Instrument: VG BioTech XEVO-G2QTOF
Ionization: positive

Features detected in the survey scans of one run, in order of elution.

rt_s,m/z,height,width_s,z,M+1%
703,130.158,5.6e2,2,-,-
704,419.313,6.6e2,1,-,-
704,130.158,6.2e2,4,-,-
704,589.400,4.4e2,1,-,-
704,677.462,5.4e2,1,-,-
704,941.621,4.5e2,1,-,-
704,607.279,4.7e2,1,-,-
704,545.381,4.3e2,1,-,-
704,349.172,5.6e2,1,-,-
704,240.160,7.1e2,5,-,-
704,419.312,7.0e2,1,-,-
705,354.405,4.6e2,2,-,-
705,225.166,5.5e2,5,-,-
705,349.178,4.6e2,3,-,-
705,240.156,4.8e2,1,-,-
705,245.114,1.1e3,11,-,-
705,637.404,4.9e2,1,-,-
705,367.186,6.0e2,0,-,-
706,607.289,5.4e2,1,-,-
706,501.349,5.0e2,1,-,-
706,171.148,4.5e2,1,-,-
706,104.108,6.0e2,0,-,-
706,335.198,4.8e2,4,-,-
707,254.153,5.1e2,2,-,-
707,419.310,4.4e2,2,-,-
707,130.159,5.2e2,1,-,-
707,158.117,5.1e2,3,-,-
707,349.172,5.3e2,2,-,-
707,245.116,9.1e2,1,-,-
708,367.185,4.9e2,1,-,-
708,289.139,6.8e2,5,-,-
709,354.411,4.2e2,2,1,26
709,637.409,7.7e2,2,-,-
709,349.178,6.0e2,3,-,-
710,792.565,5.5e2,1,-,-
711,787.439,6.6e2,2,-,-
711,814.510,9.2e2,2,-,-
711,525.228,5.6e2,1,-,-
711,367.187,4.5e2,2,-,-
711,613.487,5.2e2,3,1,47
711,788.447,4.7e2,2,-,-
711,707.379,5.0e2,2,-,-
711,153.138,6.0e2,6,-,-
712,792.555,4.8e2,2,-,-
712,354.415,4.6e2,1,-,-
712,335.198,4.7e2,3,-,-
712,815.489,7.8e2,1,-,-
713,613.475,5.3e2,1,-,-
713,289.141,6.6e2,5,-,-
713,245.114,1.3e3,6,-,-
713,112.086,4.6e2,4,-,-
713,747.404,4.4e2,3,-,-
713,787.440,5.9e2,2,-,-
714,349.175,4.8e2,1,-,-
714,321.313,7.8e2,2,-,-
714,367.189,4.4e2,4,-,-
714,124.086,4.9e2,4,-,-
714,969.630,4.3e2,1,-,-
714,340.345,8.0e2,3,-,-
715,228.197,4.5e2,1,-,-
715,925.614,5.8e2,1,1,33
715,245.118,1.0e3,1,-,-
715,969.648,9.7e2,2,-,-
716,245.109,4.4e2,1,-,-
716,335.199,4.6e2,3,-,-
716,525.222,5.2e2,2,1,35
716,881.594,8.5e2,1,-,-
716,925.632,9.0e2,1,-,-
716,526.319,5.6e2,7,1,47
718,793.556,7.8e2,2,-,-
718,153.141,4.6e2,2,-,-
718,793.539,9.3e2,2,-,-
718,349.178,5.0e2,6,1,24
718,354.411,4.8e2,4,-,-
718,225.166,4.3e2,3,-,-
718,881.598,1.3e3,3,-,-
718,749.510,1.0e3,1,-,-
718,338.344,1.4e3,2,-,-
718,504.305,8.0e2,4,-,-
719,925.619,1.0e3,6,-,-
719,705.502,7.0e2,1,-,-
719,153.137,5.3e2,1,-,-
719,882.592,5.2e2,3,-,-
719,289.140,8.0e2,1,-,-
719,661.462,6.6e2,1,-,-
719,526.311,4.4e2,1,-,-
719,793.548,1.1e3,1,-,-
719,838.556,4.9e2,2,-,-
719,882.610,4.3e2,3,-,-
720,837.570,1.3e3,6,-,-
720,338.337,6.1e2,1,-,-
720,794.542,4.7e2,1,-,-
720,171.149,4.8e2,10,-,-
720,749.517,9.9e2,5,-,-
720,793.542,1.1e3,5,-,-
720,705.493,1.1e3,5,1,43
720,926.627,6.5e2,7,-,-
720,882.595,4.9e2,3,-,-
721,525.225,5.2e2,5,-,-
721,153.139,4.5e2,2,-,-
721,661.465,1.2e3,4,-,-
721,838.570,4.4e2,1,-,-
721,289.142,5.2e2,1,-,-
721,706.513,4.6e2,0,-,-
721,728.581,4.3e2,1,-,-
721,750.521,4.5e2,4,-,-
722,573.412,4.9e2,1,-,-
722,617.438,7.4e2,3,1,36
722,661.477,5.5e2,1,-,-
722,640.532,4.4e2,3,-,-
722,529.391,4.2e2,1,-,-
722,146.981,5.0e2,3,-,-
722,705.477,8.2e2,1,-,-
722,354.409,4.3e2,3,-,-
722,573.405,4.3e2,2,-,-
723,338.343,4.7e2,1,-,-
723,130.156,4.3e2,2,-,-
723,837.570,8.6e2,3,-,-
723,881.612,6.2e2,2,-,-
723,335.197,4.9e2,4,-,-
723,525.217,4.8e2,2,1,40
723,925.610,6.3e2,1,-,-
723,529.389,4.6e2,2,-,-
724,925.632,6.9e2,1,-,-
724,153.140,5.8e2,1,-,-
725,124.087,4.7e2,12,-,-
725,749.513,5.0e2,2,-,-
725,617.446,4.2e2,0,-,-
726,925.605,4.4e2,1,-,-
726,525.227,5.2e2,3,-,-
726,207.160,4.8e2,1,-,-
727,245.115,1.2e3,16,1,16
727,465.337,1.1e3,1,-,-
728,465.333,1.3e3,3,1,46
728,289.141,7.6e2,6,1,14
728,171.147,4.7e2,2,-,-
728,335.198,5.0e2,1,-,-
728,427.377,6.8e2,3,1,31
729,349.175,4.5e2,5,-,-
729,234.964,4.3e2,2,-,-
730,104.108,6.6e2,1,-,-
730,349.180,4.5e2,3,-,-
730,236.143,5.0e2,2,-,-
730,367.188,4.6e2,3,-,-
730,525.217,4.4e2,1,-,-
730,289.137,5.0e2,2,-,-
731,171.149,4.3e2,1,-,-
731,112.087,4.3e2,3,-,-
731,465.327,6.3e2,1,-,-
732,171.149,4.8e2,1,-,-
732,349.180,5.0e2,1,1,19
734,130.158,6.1e2,3,-,-
734,234.965,4.8e2,2,-,-
735,245.116,9.2e2,1,-,-
735,245.114,9.1e2,4,-,-
735,236.961,4.8e2,4,-,-
736,349.178,5.5e2,1,-,-
736,104.108,4.9e2,1,-,-
737,354.411,4.5e2,2,-,-
737,130.161,4.4e2,1,-,-
737,367.187,4.6e2,1,-,-
738,349.176,4.5e2,3,-,-
738,525.225,6.3e2,5,1,25
738,104.109,4.7e2,1,-,-
738,128.106,8.6e2,8,-,-
738,254.153,5.3e2,1,-,-
738,234.963,5.8e2,2,-,-
739,349.182,4.8e2,1,-,-
739,525.227,5.8e2,1,-,-
739,236.964,4.6e2,3,-,-
739,354.408,4.4e2,3,-,-
739,171.148,5.4e2,2,-,-
740,130.159,5.3e2,3,-,-
740,245.115,1.1e3,7,-,-
740,104.106,7.4e2,4,-,-
741,354.411,5.0e2,2,-,-
741,289.141,5.4e2,1,-,-
741,146.980,5.4e2,1,-,-
742,153.138,6.3e2,8,-,-
743,525.224,4.6e2,2,-,-
743,236.961,5.7e2,4,-,-
743,349.176,4.6e2,2,-,-
743,289.140,5.9e2,4,-,-
743,146.983,4.6e2,1,-,-
744,130.158,5.8e2,5,-,-
744,335.197,4.9e2,2,-,-
745,234.964,5.3e2,4,-,-
745,130.161,4.3e2,1,-,-
745,245.114,9.2e2,6,-,-
745,130.158,5.0e2,1,-,-
746,366.374,5.1e2,1,-,-
746,525.229,5.3e2,2,1,25
746,335.202,5.1e2,1,-,-
746,289.140,5.8e2,1,-,-
746,153.141,5.0e2,1,-,-
746,236.961,5.5e2,3,-,-
747,236.963,4.5e2,1,-,-
747,104.106,5.8e2,2,-,-
747,525.221,5.6e2,1,-,-
747,354.402,4.5e2,3,-,-
747,289.137,4.7e2,2,-,-
748,335.196,4.4e2,2,-,-
749,536.164,7.1e2,6,-,-
749,354.413,4.3e2,3,-,-
750,558.102,6.3e2,2,-,-
750,171.146,4.4e2,2,-,-
750,536.172,5.6e2,1,-,-
750,289.141,5.5e2,4,-,-
750,525.228,5.3e2,1,-,-
750,171.150,4.4e2,1,-,-
750,559.089,4.9e2,1,-,-
751,234.962,5.4e2,4,-,-
751,349.177,5.0e2,3,-,-
751,236.958,4.4e2,1,-,-
752,289.139,6.5e2,3,-,-
752,171.147,4.3e2,4,-,-
752,234.964,4.8e2,4,-,-
753,236.962,4.8e2,3,-,-
753,354.408,4.4e2,4,1,33
754,335.197,4.4e2,3,1,20
754,525.219,5.3e2,1,-,-
754,289.143,4.5e2,2,-,-
754,153.138,1.1e3,3,-,-
754,130.159,7.6e2,4,-,-
755,182.189,4.2e2,3,-,-
755,146.980,1.0e3,5,-,-
755,349.175,4.8e2,1,-,-
755,236.964,4.5e2,2,-,-
755,236.143,4.3e2,5,-,-
756,225.169,4.5e2,4,-,-
757,240.159,6.0e2,4,-,-
757,234.961,4.7e2,3,-,-
759,236.964,5.4e2,1,-,-
759,525.224,5.6e2,1,1,37
759,104.107,1.2e3,5,-,-
759,234.962,4.7e2,3,-,-
759,225.165,4.8e2,1,-,-
759,254.154,4.3e2,2,-,-
760,112.086,8.7e2,7,-,-
761,289.142,5.9e2,2,-,-
761,245.112,5.7e2,1,-,-
761,171.148,5.1e2,6,-,-
761,124.086,5.9e2,4,-,-
761,153.139,4.3e2,1,-,-
763,236.962,6.4e2,4,-,-
763,289.140,6.6e2,3,-,-
763,236.961,4.5e2,2,-,-
764,234.962,6.0e2,2,-,-
765,289.146,4.3e2,1,-,-
765,124.086,6.7e2,5,-,-
765,335.199,5.0e2,2,-,-
765,349.178,4.3e2,4,-,-
766,234.965,4.5e2,1,-,-
766,289.141,4.7e2,1,-,-
766,284.911,7.9e2,1,-,-
766,110.008,1.0e3,0,-,-
766,158.115,9.2e2,1,-,-
766,284.907,9.1e2,1,-,-
766,354.933,9.1e2,2,-,-
766,409.179,8.6e2,1,-,-
766,153.033,8.3e2,1,-,-
766,392.041,7.5e2,1,-,-
766,252.140,6.2e2,0,-,-
766,313.899,5.2e2,1,-,-
766,135.081,4.8e2,1,-,-
766,351.070,4.3e2,1,-,-
767,176.091,1.4e3,1,-,-
767,160.096,1.2e3,1,-,-
767,152.036,1.0e3,1,-,-
767,138.054,9.2e2,1,-,-
767,121.065,8.3e2,1,-,-
767,485.103,8.3e2,1,1,33
767,411.097,8.2e2,1,-,-
767,125.971,7.0e2,0,-,-
767,250.126,6.4e2,1,-,-
767,455.128,6.1e2,1,-,-
767,116.071,6.0e2,1,-,-
767,99.969,5.7e2,1,-,-
767,132.530,5.5e2,1,-,-
767,975.551,1.2e3,1,1,44
767,425.157,1.1e3,1,-,-
767,487.220,9.0e2,1,-,-
767,158.118,7.7e2,1,-,-
767,116.068,5.7e2,1,-,-
767,95.043,4.7e2,2,-,-
767,411.102,4.5e2,1,-,-
767,226.009,4.5e2,1,-,-
767,449.108,9.7e2,1,-,-
767,313.908,7.8e2,2,-,-
767,176.009,5.1e2,1,-,-
767,163.038,1.2e3,2,-,-
767,178.990,9.2e2,2,-,-
767,127.039,8.0e2,1,-,-
767,648.208,5.4e2,2,-,-
767,203.562,9.2e2,1,-,-
767,145.050,6.1e2,1,-,-
767,302.898,8.2e2,1,-,-
767,447.049,7.7e2,1,-,-
767,236.990,5.4e2,1,-,-
767,445.049,1.4e3,1,-,-
767,220.539,1.0e3,1,-,-
767,148.060,9.9e2,2,-,-
767,354.938,7.8e2,1,-,-
767,153.031,5.8e2,1,-,-
767,138.056,5.4e2,0,-,-
767,218.979,4.4e2,1,-,-
767,399.037,5.8e2,1,-,-
767,200.026,5.8e2,1,-,-
767,160.025,5.4e2,1,-,-
767,94.546,4.8e2,1,-,-
767,283.978,4.6e2,1,-,-
767,115.962,8.1e2,1,-,-
767,313.904,7.5e2,1,-,-
768,263.237,8.7e2,2,-,-
768,181.988,7.6e2,2,-,-
768,89.506,7.4e2,2,-,-
768,293.883,7.0e2,1,-,-
768,137.963,6.0e2,3,-,-
768,125.970,5.9e2,1,-,-
768,505.199,5.5e2,1,-,-
768,144.985,4.9e2,1,-,-
768,114.016,1.2e3,1,-,-
768,291.889,1.1e3,1,-,-
768,505.189,8.9e2,2,-,-
768,91.007,6.0e2,2,-,-
768,283.984,5.7e2,1,-,-
768,182.022,5.0e2,1,-,-
768,167.015,4.4e2,1,-,-
768,505.181,9.1e2,1,1,25
768,158.985,8.5e2,2,-,-
768,109.521,8.0e2,1,-,-
768,143.979,6.5e2,2,-,-
768,497.260,5.6e2,2,2,71
768,249.124,5.5e2,1,-,-
768,92.502,4.5e2,2,-,-
768,343.924,4.5e2,1,-,-
768,154.966,7.3e2,3,-,-
768,113.101,4.7e2,3,-,-
768,115.964,1.1e3,2,-,-
768,99.512,8.3e2,3,-,-
768,117.959,5.2e2,1,-,-
768,190.978,5.0e2,2,-,-
768,195.993,1.2e3,4,-,-
768,141.958,1.0e3,2,-,-
768,648.218,4.5e2,1,-,-
768,201.975,1.0e3,1,-,-
768,132.531,9.5e2,2,-,-
768,284.910,5.0e2,2,-,-
768,165.981,4.6e2,1,-,-
768,102.033,4.6e2,1,-,-
769,174.956,9.0e2,2,-,-
769,176.952,5.4e2,2,-,-
769,185.985,1.2e3,1,-,-
769,256.916,5.4e2,5,-,-
770,158.960,7.7e2,2,-,-
770,258.911,4.4e2,1,-,-
771,158.963,7.5e2,1,-,-
771,115.966,4.5e2,1,-,-
772,149.987,6.8e2,3,-,-
772,158.002,1.3e3,3,-,-
772,167.996,9.3e2,3,-,-
772,167.999,8.5e2,4,-,-
772,141.957,4.9e2,2,-,-
772,140.952,4.4e2,3,-,-
773,126.971,1.3e3,3,1,9
773,89.506,4.3e2,2,-,-
773,130.007,9.3e2,3,-,-
773,165.982,7.6e2,5,-,-
773,169.976,6.6e2,1,-,-
773,149.990,4.8e2,1,-,-
773,174.954,8.2e2,1,-,-
773,182.962,7.2e2,3,-,-
774,172.956,5.9e2,2,-,-
775,282.908,7.6e2,1,-,-
775,90.506,4.3e2,1,-,-
776,102.012,4.7e2,5,-,-
776,254.915,6.7e2,4,-,-
776,165.982,7.4e2,2,-,-
776,144.982,5.8e2,5,-,-
777,90.505,4.8e2,1,-,-
777,165.984,5.6e2,0,-,-
777,139.987,5.8e2,7,-,-
777,282.910,1.1e3,6,1,23
778,90.504,5.0e2,1,-,-
778,241.883,1.2e3,3,-,-
778,169.976,1.0e3,7,-,-
778,110.520,6.7e2,6,-,-
778,130.005,6.0e2,2,-,-
778,143.039,5.4e2,5,-,-
778,223.988,4.3e2,2,-,-
778,182.961,5.9e2,4,-,-
779,111.520,4.4e2,4,-,-
780,98.511,6.3e2,3,-,-
780,169.965,4.5e2,3,-,-
780,184.985,1.0e3,13,-,-
781,186.981,4.4e2,4,-,-
782,169.973,7.6e2,1,-,-
782,182.963,4.9e2,1,-,-
782,195.990,5.1e2,1,-,-
783,154.965,5.4e2,1,1,18
